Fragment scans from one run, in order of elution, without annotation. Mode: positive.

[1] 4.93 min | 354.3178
[80.019; 10 | 111.061; 11 | 127.094; 8 | 129.080; 8 | 131.089; 20 | 145.089; 8 | 158.963; 8 | 169.197; 18 | 243.216; 9 | 250.804; 8 | 297.252; 8 | 312.679; 10 | 313.218; 9 | 313.294; 49 | 314.293; 24 | 331.306; 100 | 332.298; 16 | 333.296; 10 | 349.306; 11 | 350.327; 9 | 350.361; 8 | 352.355; 10]

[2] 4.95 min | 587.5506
[80.943; 8 | 138.902; 11 | 166.917; 9 | 200.864; 11 | 217.119; 10 | 269.051; 12 | 297.248; 9 | 345.239; 10 | 347.786; 7 | 403.971; 5 | 436.993; 10 | 499.171; 8 | 505.881; 10 | 508.247; 5 | 513.707; 8 | 527.676; 12 | 529.047; 7 | 539.400; 11 | 541.999; 10 | 568.810; 7 | 587.554; 100]

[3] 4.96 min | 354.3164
[77.000; 9 | 79.013; 14 | 80.948; 12 | 101.040; 9 | 107.965; 9 | 115.058; 16 | 118.031; 12 | 125.133; 9 | 131.089; 15 | 147.085; 16 | 148.090; 12 | 196.862; 13 | 201.981; 8 | 206.010; 9 | 229.281; 10 | 295.288; 16 | 313.290; 41 | 331.304; 100 | 332.130; 11 | 332.303; 33 | 333.308; 16 | 354.319; 67]

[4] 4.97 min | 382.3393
[111.037; 48 | 127.037; 60 | 174.909; 42 | 196.865; 34 | 219.053; 52 | 292.206; 73 | 313.747; 49 | 321.278; 51 | 324.323; 25 | 341.200; 30 | 353.080; 69 | 363.320; 100 | 364.332; 42 | 365.304; 45]

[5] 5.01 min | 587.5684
[177.125; 81 | 231.076; 94 | 258.765; 62 | 287.950; 59 | 292.790; 59 | 297.240; 100 | 309.193; 94 | 330.198; 66 | 453.866; 69 | 455.983; 62 | 466.295; 97 | 509.899; 88 | 528.747; 88 | 546.767; 72 | 554.134; 94 | 584.674; 59 | 586.042; 100]

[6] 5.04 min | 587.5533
[225.114; 5 | 257.116; 6 | 272.769; 3 | 275.107; 4 | 293.066; 4 | 311.269; 5 | 352.744; 4 | 367.868; 3 | 376.979; 3 | 405.848; 4 | 448.825; 6 | 456.201; 7 | 479.681; 3 | 505.294; 3 | 518.054; 3 | 530.963; 5 | 558.023; 4 | 586.039; 4 | 587.550; 100]

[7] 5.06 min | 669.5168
[107.969; 73 | 152.079; 81 | 190.891; 85 | 196.979; 54 | 301.178; 52 | 312.294; 58 | 317.849; 79 | 322.814; 73 | 340.238; 100 | 341.241; 73 | 399.188; 56 | 421.229; 65 | 454.749; 54 | 507.405; 67 | 508.432; 63 | 544.762; 88 | 565.274; 54 | 609.612; 77 | 649.590; 56 | 649.754; 63 | 653.512; 60 | 667.577; 96]

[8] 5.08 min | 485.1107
[80.946; 3 | 217.961; 1 | 223.068; 2 | 224.059; 2 | 233.150; 2 | 253.110; 2 | 259.877; 2 | 334.964; 3 | 346.879; 1 | 366.728; 1 | 366.839; 2 | 369.363; 2 | 378.323; 2 | 403.903; 2 | 426.327; 3 | 428.082; 2 | 446.142; 1 | 448.118; 2 | 467.774; 2 | 480.871; 2 | 483.237; 4 | 485.116; 100]

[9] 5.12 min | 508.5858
[194.937; 1 | 203.987; 1 | 206.892; 1 | 235.148; 1 | 235.965; 1 | 239.828; 1 | 266.111; 1 | 271.304; 2 | 285.338; 1 | 306.896; 1 | 332.785; 2 | 419.419; 1 | 456.020; 1 | 458.983; 1 | 465.768; 1 | 466.899; 1 | 503.007; 1 | 505.329; 1 | 505.434; 1 | 508.583; 100]

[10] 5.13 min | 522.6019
[153.030; 5 | 155.919; 3 | 158.969; 4 | 174.884; 3 | 271.137; 4 | 304.921; 6 | 306.188; 5 | 414.806; 3 | 486.661; 9 | 505.037; 8 | 507.411; 7 | 508.424; 4 | 520.594; 4 | 522.595; 100]

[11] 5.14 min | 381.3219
[80.946; 23 | 220.951; 18 | 245.063; 29 | 251.141; 29 | 286.104; 29 | 293.201; 27 | 320.887; 20 | 345.276; 15 | 346.150; 16 | 346.902; 17 | 348.290; 54 | 363.323; 100 | 364.326; 29 | 379.345; 36]

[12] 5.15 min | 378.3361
[103.014; 19 | 129.034; 20 | 129.048; 19 | 162.924; 20 | 174.908; 21 | 193.069; 16 | 205.931; 18 | 209.903; 12 | 312.248; 14 | 329.218; 19 | 332.309; 20 | 333.293; 11 | 356.886; 21 | 357.065; 21 | 365.295; 14 | 378.335; 100]

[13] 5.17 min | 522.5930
[83.020; 7 | 128.957; 10 | 193.083; 10 | 208.888; 5 | 283.258; 6 | 355.065; 5 | 355.304; 4 | 380.868; 5 | 383.180; 8 | 406.098; 4 | 444.186; 4 | 507.417; 10 | 509.393; 12 | 514.990; 5 | 519.349; 4 | 520.585; 8 | 522.596; 100]

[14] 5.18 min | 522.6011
[221.115; 3 | 256.300; 4 | 259.129; 5 | 320.026; 4 | 331.706; 3 | 335.123; 3 | 365.197; 5 | 393.226; 3 | 409.210; 5 | 422.897; 6 | 439.316; 4 | 441.986; 4 | 444.266; 4 | 463.892; 3 | 469.077; 5 | 470.832; 6 | 498.736; 4 | 507.336; 3 | 507.423; 11 | 520.604; 5 | 522.601; 100]

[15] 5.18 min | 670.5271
[153.005; 22 | 197.009; 17 | 226.881; 19 | 229.009; 18 | 283.272; 28 | 302.998; 17 | 311.296; 40 | 312.290; 29 | 339.215; 29 | 360.326; 24 | 403.075; 21 | 467.218; 22 | 468.873; 20 | 470.555; 19 | 507.413; 100 | 508.421; 17 | 516.374; 18 | 558.688; 18 | 607.670; 23 | 644.599; 23 | 668.626; 48 | 670.520; 96]

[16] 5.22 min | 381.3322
[109.067; 3 | 111.038; 2 | 128.981; 2 | 131.018; 3 | 169.052; 3 | 173.002; 2 | 192.898; 3 | 275.912; 2 | 284.003; 3 | 298.863; 2 | 319.141; 2 | 345.286; 1 | 347.275; 3 | 363.319; 6 | 366.302; 2 | 372.301; 4 | 379.247; 2 | 379.312; 2 | 381.331; 100]

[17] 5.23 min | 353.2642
[83.083; 8 | 95.016; 8 | 101.043; 13 | 111.059; 7 | 113.073; 7 | 117.073; 13 | 131.089; 6 | 137.132; 5 | 147.085; 10 | 158.964; 4 | 227.232; 7 | 242.216; 8 | 285.254; 4 | 295.283; 12 | 296.288; 7 | 312.958; 6 | 313.292; 24 | 314.297; 5 | 331.302; 100 | 332.295; 6 | 349.307; 7 | 353.267; 30]

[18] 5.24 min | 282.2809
[79.052; 8 | 83.085; 8 | 87.063; 10 | 93.069; 11 | 97.102; 11 | 109.099; 10 | 110.098; 10 | 114.097; 9 | 121.106; 9 | 125.130; 9 | 133.102; 12 | 135.117; 13 | 137.133; 13 | 170.152; 10 | 227.972; 7 | 237.091; 9 | 242.986; 13 | 249.114; 8 | 265.252; 27 | 282.282; 100]

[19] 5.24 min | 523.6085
[82.947; 7 | 226.080; 18 | 245.932; 7 | 251.887; 13 | 262.928; 14 | 309.203; 7 | 314.140; 14 | 342.961; 11 | 344.773; 11 | 355.113; 12 | 368.238; 18 | 382.232; 8 | 409.224; 12 | 418.994; 8 | 451.238; 10 | 469.258; 14 | 474.268; 15 | 507.421; 30 | 508.305; 7 | 508.423; 23 | 509.409; 14 | 523.609; 100]

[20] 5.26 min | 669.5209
[221.112; 9 | 280.801; 7 | 283.265; 9 | 285.275; 10 | 289.766; 9 | 311.296; 20 | 312.251; 8 | 329.116; 7 | 338.777; 8 | 339.228; 37 | 357.813; 7 | 392.310; 7 | 393.269; 8 | 415.157; 7 | 416.215; 7 | 507.419; 18 | 508.419; 23 | 519.272; 7 | 642.955; 11 | 643.591; 8 | 667.416; 10 | 669.529; 100]

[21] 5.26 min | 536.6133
[201.075; 11 | 218.921; 6 | 277.890; 7 | 299.313; 9 | 301.223; 11 | 305.206; 7 | 307.876; 9 | 344.225; 7 | 358.791; 10 | 360.857; 9 | 367.235; 8 | 372.690; 11 | 386.320; 7 | 389.744; 7 | 401.822; 6 | 447.259; 5 | 467.418; 7 | 489.058; 11 | 515.423; 11 | 534.223; 17 | 534.598; 28 | 536.613; 100]

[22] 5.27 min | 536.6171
[124.934; 9 | 129.987; 13 | 206.896; 12 | 207.031; 7 | 242.850; 7 | 243.844; 10 | 264.847; 11 | 283.264; 11 | 299.312; 15 | 347.785; 9 | 348.175; 8 | 371.101; 8 | 386.774; 9 | 398.813; 13 | 460.927; 7 | 479.401; 7 | 498.913; 10 | 504.732; 10 | 533.433; 10 | 534.556; 11 | 534.605; 38 | 536.609; 100]

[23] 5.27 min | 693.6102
[189.082; 7 | 284.815; 6 | 305.086; 4 | 309.289; 6 | 311.298; 5 | 325.797; 9 | 357.796; 6 | 381.301; 9 | 400.284; 6 | 418.275; 7 | 422.222; 8 | 439.312; 6 | 460.739; 5 | 462.059; 7 | 600.850; 6 | 675.554; 7 | 675.620; 16 | 676.606; 6 | 676.790; 5 | 685.828; 7 | 691.748; 4 | 693.615; 100]

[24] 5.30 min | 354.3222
[85.048; 6 | 89.042; 6 | 93.035; 5 | 97.102; 15 | 101.045; 6 | 113.078; 14 | 117.073; 8 | 127.093; 9 | 131.087; 11 | 132.089; 8 | 155.125; 5 | 221.991; 5 | 267.240; 6 | 295.298; 11 | 313.292; 44 | 314.291; 8 | 331.304; 100 | 332.307; 28 | 333.304; 8 | 334.301; 7 | 352.306; 5 | 354.322; 51]

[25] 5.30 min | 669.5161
[164.977; 10 | 166.050; 10 | 178.998; 9 | 194.994; 19 | 196.000; 10 | 222.234; 9 | 283.201; 8 | 283.267; 9 | 311.292; 11 | 329.121; 10 | 340.234; 12 | 341.234; 8 | 429.075; 10 | 458.705; 8 | 507.420; 28 | 508.410; 17 | 509.413; 8 | 590.322; 8 | 645.621; 9 | 651.478; 8 | 654.497; 13 | 669.521; 100]

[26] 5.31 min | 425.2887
[105.028; 11 | 107.973; 8 | 198.866; 11 | 255.159; 8 | 288.829; 6 | 309.178; 11 | 363.298; 9 | 377.863; 6 | 382.969; 8 | 386.164; 10 | 401.194; 7 | 403.101; 10 | 404.826; 8 | 419.754; 5 | 425.289; 100]

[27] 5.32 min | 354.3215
[75.025; 11 | 77.005; 5 | 80.946; 6 | 83.084; 5 | 97.044; 5 | 97.105; 6 | 111.113; 6 | 115.056; 9 | 116.063; 6 | 127.096; 6 | 131.016; 5 | 147.082; 8 | 227.207; 5 | 228.212; 6 | 295.265; 6 | 313.294; 34 | 314.295; 6 | 330.884; 5 | 331.304; 100 | 336.342; 5 | 338.262; 7 | 354.320; 59]

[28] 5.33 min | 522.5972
[198.847; 2 | 202.965; 3 | 223.088; 2 | 298.819; 3 | 318.979; 4 | 366.891; 4 | 386.989; 5 | 436.800; 3 | 438.795; 3 | 457.324; 2 | 483.988; 3 | 495.810; 2 | 507.420; 5 | 508.421; 2 | 509.422; 3 | 517.809; 3 | 518.500; 3 | 520.470; 2 | 522.598; 100]

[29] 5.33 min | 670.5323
[122.973; 15 | 157.017; 16 | 176.924; 14 | 176.982; 18 | 214.015; 16 | 256.827; 16 | 283.263; 15 | 289.870; 17 | 305.131; 14 | 311.288; 16 | 337.933; 14 | 339.232; 27 | 349.210; 17 | 365.129; 14 | 369.122; 16 | 391.317; 15 | 507.410; 68 | 508.419; 15 | 583.414; 26 | 633.924; 15 | 668.515; 17 | 670.526; 100]

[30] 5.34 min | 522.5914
[190.884; 4 | 195.153; 5 | 199.134; 5 | 202.957; 4 | 220.017; 6 | 220.038; 4 | 264.848; 2 | 270.969; 3 | 303.918; 3 | 319.733; 5 | 352.288; 4 | 353.262; 4 | 377.205; 3 | 381.922; 6 | 391.213; 5 | 434.973; 5 | 437.080; 3 | 507.416; 8 | 508.414; 4 | 519.259; 3 | 520.460; 3 | 522.598; 100]

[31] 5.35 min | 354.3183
[75.023; 14 | 85.099; 11 | 93.036; 16 | 95.014; 11 | 99.062; 13 | 107.056; 11 | 111.063; 14 | 114.079; 11 | 117.074; 21 | 130.079; 11 | 131.090; 36 | 139.150; 12 | 141.002; 12 | 147.084; 14 | 161.099; 11 | 313.292; 35 | 330.879; 18 | 331.275; 22 | 331.306; 100 | 332.306; 44 | 349.307; 26 | 350.309; 12]

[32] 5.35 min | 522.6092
[80.946; 49 | 82.945; 62 | 91.058; 37 | 96.921; 54 | 146.937; 35 | 184.891; 39 | 219.212; 57 | 247.166; 34 | 351.015; 38 | 354.782; 45 | 366.772; 62 | 385.216; 39 | 406.773; 38 | 425.985; 38 | 432.250; 41 | 439.315; 95 | 440.323; 42 | 491.239; 43 | 507.417; 100 | 519.257; 38 | 520.495; 38 | 520.585; 35]

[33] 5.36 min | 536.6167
[263.129; 5 | 268.027; 7 | 281.296; 6 | 282.286; 7 | 296.125; 4 | 311.020; 6 | 355.078; 6 | 367.185; 6 | 408.121; 5 | 418.845; 5 | 419.255; 9 | 420.202; 6 | 477.711; 7 | 534.218; 4 | 534.598; 45 | 536.611; 100]

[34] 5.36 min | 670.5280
[149.988; 6 | 194.991; 9 | 284.273; 6 | 297.852; 7 | 311.300; 20 | 339.226; 26 | 340.228; 14 | 341.226; 8 | 385.189; 6 | 399.201; 5 | 507.424; 14 | 528.609; 8 | 583.423; 10 | 591.290; 7 | 601.490; 6 | 615.577; 7 | 651.518; 8 | 667.325; 6 | 667.498; 7 | 667.584; 7 | 668.645; 6 | 670.530; 100]

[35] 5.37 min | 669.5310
[213.008; 5 | 269.069; 6 | 339.230; 23 | 340.234; 9 | 341.079; 5 | 341.172; 6 | 358.845; 7 | 374.306; 5 | 447.185; 6 | 507.419; 18 | 508.413; 16 | 533.839; 5 | 537.994; 6 | 557.680; 6 | 584.413; 5 | 588.535; 5 | 643.009; 6 | 643.586; 7 | 647.574; 5 | 667.498; 5 | 667.636; 5 | 669.526; 100]

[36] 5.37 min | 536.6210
[138.905; 6 | 165.126; 5 | 189.896; 3 | 216.938; 7 | 242.841; 3 | 254.822; 4 | 274.273; 4 | 284.336; 4 | 304.799; 5 | 311.277; 4 | 374.072; 4 | 423.243; 6 | 423.394; 4 | 435.305; 5 | 464.704; 4 | 520.280; 5 | 533.990; 3 | 534.602; 35 | 536.614; 100]

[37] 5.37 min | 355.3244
[75.024; 10 | 77.003; 18 | 96.016; 9 | 99.063; 21 | 111.060; 25 | 113.076; 8 | 114.081; 15 | 117.072; 17 | 118.076; 9 | 125.078; 9 | 148.087; 8 | 149.102; 16 | 177.107; 12 | 295.284; 18 | 296.293; 18 | 313.293; 37 | 331.303; 100 | 332.311; 26 | 334.305; 13 | 349.309; 13 | 353.183; 9 | 353.260; 8]

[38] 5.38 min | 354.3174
[76.023; 4 | 77.005; 16 | 99.062; 11 | 100.057; 4 | 111.004; 4 | 111.066; 6 | 126.079; 5 | 129.071; 8 | 131.091; 8 | 145.108; 5 | 162.912; 5 | 167.187; 4 | 169.135; 4 | 261.224; 8 | 295.289; 5 | 313.303; 10 | 316.295; 6 | 319.271; 5 | 331.302; 100 | 332.311; 7 | 349.320; 5 | 354.319; 27]

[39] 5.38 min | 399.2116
[100.081; 8 | 117.956; 5 | 123.081; 6 | 131.084; 8 | 167.067; 6 | 184.892; 5 | 236.855; 9 | 243.128; 7 | 271.111; 7 | 297.152; 4 | 300.145; 5 | 311.295; 6 | 327.786; 7 | 343.218; 6 | 357.989; 10 | 379.314; 15 | 379.364; 8 | 380.310; 4 | 381.320; 7 | 399.211; 100]

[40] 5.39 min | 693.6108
[283.265; 7 | 286.920; 9 | 303.273; 5 | 311.298; 7 | 312.294; 6 | 319.270; 5 | 326.173; 9 | 382.357; 7 | 383.786; 6 | 408.111; 5 | 417.158; 5 | 441.217; 8 | 447.686; 5 | 524.645; 10 | 525.909; 7 | 543.698; 5 | 628.586; 4 | 646.355; 8 | 675.632; 6 | 675.910; 5 | 691.583; 5 | 693.611; 100]

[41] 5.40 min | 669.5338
[123.079; 8 | 137.009; 11 | 179.003; 13 | 196.991; 8 | 232.036; 9 | 295.167; 9 | 311.298; 11 | 329.118; 11 | 339.234; 11 | 340.233; 14 | 380.845; 9 | 388.001; 8 | 431.823; 9 | 507.415; 30 | 508.412; 16 | 509.790; 9 | 567.380; 13 | 601.484; 9 | 630.955; 10 | 667.384; 11 | 667.490; 12 | 669.532; 100]

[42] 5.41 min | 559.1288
[191.032; 2 | 198.869; 3 | 242.824; 2 | 253.098; 4 | 260.798; 3 | 268.991; 3 | 280.934; 4 | 309.171; 5 | 309.773; 3 | 342.789; 5 | 372.756; 3 | 383.844; 4 | 387.174; 2 | 390.115; 3 | 395.277; 3 | 414.737; 3 | 496.898; 3 | 499.993; 4 | 555.383; 3 | 556.671; 4 | 557.578; 3 | 559.129; 100]

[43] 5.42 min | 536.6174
[80.947; 6 | 186.069; 6 | 235.129; 5 | 254.828; 5 | 256.267; 8 | 267.995; 5 | 281.128; 5 | 297.921; 5 | 299.062; 8 | 299.305; 9 | 307.109; 5 | 355.073; 17 | 371.106; 23 | 372.103; 8 | 373.053; 5 | 476.309; 8 | 497.278; 15 | 498.918; 6 | 508.159; 8 | 533.339; 5 | 534.598; 49 | 536.610; 100]

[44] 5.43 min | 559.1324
[162.882; 1 | 223.067; 2 | 268.989; 1 | 281.278; 1 | 299.085; 2 | 305.316; 1 | 356.074; 1 | 357.065; 1 | 358.065; 1 | 373.096; 3 | 374.102; 1 | 401.343; 1 | 406.331; 1 | 419.008; 1 | 457.718; 1 | 509.013; 1 | 512.687; 1 | 519.251; 1 | 545.042; 1 | 556.715; 1 | 557.418; 1 | 559.132; 100]

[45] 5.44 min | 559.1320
[80.948; 2 | 138.902; 1 | 180.873; 2 | 213.983; 2 | 224.062; 2 | 225.059; 2 | 242.856; 2 | 252.871; 2 | 283.068; 1 | 285.994; 2 | 301.219; 2 | 351.257; 2 | 357.067; 2 | 374.099; 4 | 417.757; 3 | 445.755; 1 | 498.956; 2 | 505.117; 2 | 515.835; 2 | 519.298; 2 | 557.578; 1 | 559.132; 100]

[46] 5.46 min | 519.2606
[198.145; 15 | 270.318; 10 | 291.124; 15 | 293.870; 13 | 299.063; 17 | 311.779; 11 | 354.129; 12 | 363.170; 12 | 365.866; 9 | 367.793; 10 | 380.796; 12 | 381.183; 11 | 432.966; 11 | 450.114; 16 | 477.828; 10 | 481.260; 17 | 481.335; 12 | 494.870; 12 | 499.488; 11 | 516.407; 15 | 517.329; 11 | 519.265; 100]

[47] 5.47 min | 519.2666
[80.948; 33 | 156.952; 32 | 200.097; 39 | 239.102; 16 | 270.326; 26 | 300.057; 21 | 347.148; 27 | 363.175; 56 | 407.126; 25 | 440.305; 32 | 475.316; 17 | 475.775; 20 | 477.826; 17 | 496.847; 23 | 516.855; 18 | 519.263; 100]

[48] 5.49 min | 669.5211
[180.001; 4 | 205.089; 5 | 283.261; 7 | 311.282; 7 | 339.232; 13 | 342.776; 5 | 391.310; 5 | 394.314; 4 | 418.179; 4 | 462.721; 5 | 507.416; 11 | 508.420; 8 | 509.411; 7 | 510.417; 4 | 583.413; 5 | 601.491; 5 | 643.587; 5 | 645.600; 6 | 666.634; 7 | 667.349; 5 | 667.496; 10 | 669.527; 100]

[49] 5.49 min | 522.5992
[83.018; 3 | 95.917; 3 | 137.099; 3 | 177.018; 3 | 269.312; 2 | 349.028; 3 | 366.733; 3 | 377.225; 3 | 437.034; 3 | 448.539; 2 | 461.176; 2 | 465.761; 3 | 475.956; 3 | 486.263; 3 | 507.421; 6 | 508.433; 5 | 509.009; 2 | 509.415; 3 | 519.265; 6 | 520.266; 6 | 520.583; 2 | 522.597; 100]

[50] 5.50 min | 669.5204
[164.987; 3 | 173.160; 3 | 184.891; 3 | 214.981; 3 | 234.134; 5 | 274.122; 3 | 283.258; 3 | 311.296; 4 | 329.212; 3 | 339.227; 17 | 340.227; 3 | 393.310; 5 | 507.421; 14 | 508.421; 6 | 583.429; 4 | 613.028; 3 | 643.616; 4 | 644.589; 3 | 645.595; 4 | 666.638; 3 | 667.383; 5 | 669.523; 100]

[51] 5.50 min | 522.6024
[132.989; 3 | 255.283; 3 | 261.933; 3 | 284.813; 2 | 329.753; 1 | 366.767; 2 | 385.973; 2 | 426.675; 2 | 432.987; 2 | 439.310; 2 | 445.404; 1 | 454.434; 2 | 459.518; 2 | 496.832; 2 | 508.411; 4 | 517.766; 2 | 519.266; 2 | 520.262; 2 | 520.572; 2 | 522.599; 100]

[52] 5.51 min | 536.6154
[138.905; 4 | 180.068; 3 | 183.080; 3 | 187.991; 3 | 218.070; 4 | 242.291; 4 | 244.845; 4 | 256.820; 4 | 282.278; 6 | 284.290; 11 | 299.309; 6 | 311.292; 7 | 329.291; 4 | 356.076; 4 | 404.744; 4 | 406.847; 4 | 495.217; 5 | 497.275; 4 | 515.282; 5 | 534.283; 4 | 534.596; 25 | 536.612; 100]

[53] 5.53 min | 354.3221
[76.996; 10 | 101.040; 18 | 107.967; 9 | 111.115; 12 | 113.078; 29 | 114.076; 11 | 117.075; 19 | 118.081; 13 | 120.054; 12 | 125.078; 11 | 131.088; 44 | 141.108; 22 | 257.231; 13 | 272.937; 14 | 295.284; 9 | 301.257; 10 | 304.285; 11 | 313.292; 22 | 314.297; 12 | 319.295; 9 | 331.302; 100 | 349.331; 21]

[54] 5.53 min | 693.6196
[169.992; 5 | 177.166; 4 | 190.903; 4 | 227.961; 3 | 299.130; 5 | 311.292; 6 | 312.303; 4 | 327.154; 4 | 374.290; 5 | 433.306; 6 | 439.314; 5 | 508.703; 5 | 524.405; 4 | 533.428; 5 | 582.424; 4 | 613.400; 4 | 624.175; 4 | 636.967; 5 | 647.156; 4 | 677.622; 4 | 691.585; 9 | 693.617; 100]

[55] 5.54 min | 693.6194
[80.946; 5 | 174.966; 6 | 259.237; 6 | 265.929; 5 | 311.286; 4 | 323.880; 5 | 324.291; 4 | 364.284; 6 | 368.237; 4 | 389.781; 5 | 440.319; 15 | 508.138; 5 | 520.294; 5 | 563.097; 4 | 569.228; 4 | 649.116; 5 | 651.970; 4 | 675.601; 16 | 676.611; 15 | 677.574; 5 | 691.205; 6 | 693.617; 100]

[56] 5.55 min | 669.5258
[140.903; 4 | 194.991; 5 | 225.048; 4 | 282.108; 4 | 312.293; 6 | 339.229; 11 | 340.244; 7 | 360.902; 4 | 400.186; 4 | 410.198; 6 | 468.974; 5 | 507.416; 23 | 508.412; 11 | 527.427; 4 | 584.409; 7 | 607.922; 4 | 643.602; 10 | 645.493; 4 | 652.515; 9 | 666.631; 4 | 667.527; 5 | 669.527; 100]

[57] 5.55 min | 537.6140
[121.099; 10 | 226.879; 11 | 239.102; 13 | 255.002; 10 | 259.278; 12 | 268.301; 10 | 282.278; 21 | 284.294; 18 | 299.306; 13 | 348.127; 11 | 351.239; 13 | 356.074; 9 | 359.284; 14 | 371.826; 12 | 419.232; 10 | 425.164; 11 | 436.947; 10 | 534.596; 70 | 534.915; 19 | 535.222; 11 | 535.595; 46 | 537.618; 100]

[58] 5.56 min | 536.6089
[80.946; 4 | 139.114; 3 | 166.941; 3 | 173.001; 3 | 188.943; 3 | 195.097; 3 | 254.822; 2 | 282.280; 6 | 284.327; 5 | 284.808; 2 | 295.151; 2 | 299.312; 3 | 311.291; 3 | 363.176; 3 | 381.300; 2 | 391.166; 3 | 391.960; 3 | 419.232; 2 | 476.306; 2 | 517.455; 3 | 534.600; 27 | 536.614; 100]

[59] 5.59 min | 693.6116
[134.032; 5 | 155.019; 5 | 197.798; 6 | 245.928; 5 | 279.173; 4 | 311.294; 4 | 332.148; 4 | 336.847; 5 | 363.866; 4 | 399.288; 6 | 439.315; 9 | 481.776; 5 | 492.130; 5 | 565.713; 4 | 592.567; 5 | 648.664; 5 | 650.074; 6 | 675.605; 14 | 677.616; 7 | 690.496; 6 | 691.546; 5 | 693.620; 100]

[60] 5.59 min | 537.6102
[121.064; 16 | 181.944; 12 | 198.129; 14 | 267.844; 31 | 299.308; 21 | 309.280; 16 | 311.326; 35 | 327.078; 21 | 362.989; 12 | 379.328; 16 | 415.818; 14 | 419.232; 20 | 436.787; 13 | 449.049; 13 | 464.121; 15 | 469.703; 17 | 470.360; 25 | 475.387; 14 | 499.831; 27 | 534.601; 95 | 535.225; 19 | 535.601; 100]

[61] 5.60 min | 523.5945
[80.946; 5 | 140.042; 6 | 161.098; 10 | 241.026; 7 | 298.352; 8 | 326.806; 8 | 331.295; 7 | 332.348; 7 | 343.222; 5 | 357.149; 5 | 371.168; 5 | 383.995; 5 | 385.227; 7 | 439.320; 7 | 458.861; 9 | 466.528; 6 | 476.513; 7 | 507.410; 6 | 508.420; 7 | 519.443; 6 | 520.575; 7 | 523.598; 100]

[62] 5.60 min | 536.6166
[82.947; 5 | 200.951; 5 | 208.895; 8 | 251.978; 6 | 264.860; 5 | 282.277; 8 | 284.290; 7 | 285.335; 7 | 286.095; 5 | 299.307; 9 | 304.807; 5 | 336.997; 5 | 359.784; 5 | 369.058; 5 | 419.759; 5 | 426.797; 5 | 451.748; 5 | 452.754; 5 | 476.215; 6 | 533.419; 7 | 534.604; 40 | 536.615; 100]

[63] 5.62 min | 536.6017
[161.134; 21 | 165.071; 13 | 226.984; 13 | 254.828; 20 | 256.271; 20 | 256.821; 13 | 270.086; 18 | 282.280; 20 | 283.260; 13 | 284.285; 13 | 285.332; 13 | 310.309; 16 | 342.787; 20 | 368.755; 18 | 411.242; 17 | 419.244; 19 | 426.331; 23 | 454.759; 14 | 526.422; 18 | 533.350; 14 | 534.478; 13 | 534.598; 100]

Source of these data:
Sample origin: Homo sapiens
MS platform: maXis
Sample: run type: standard
Data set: DrugMetabolism
Tags: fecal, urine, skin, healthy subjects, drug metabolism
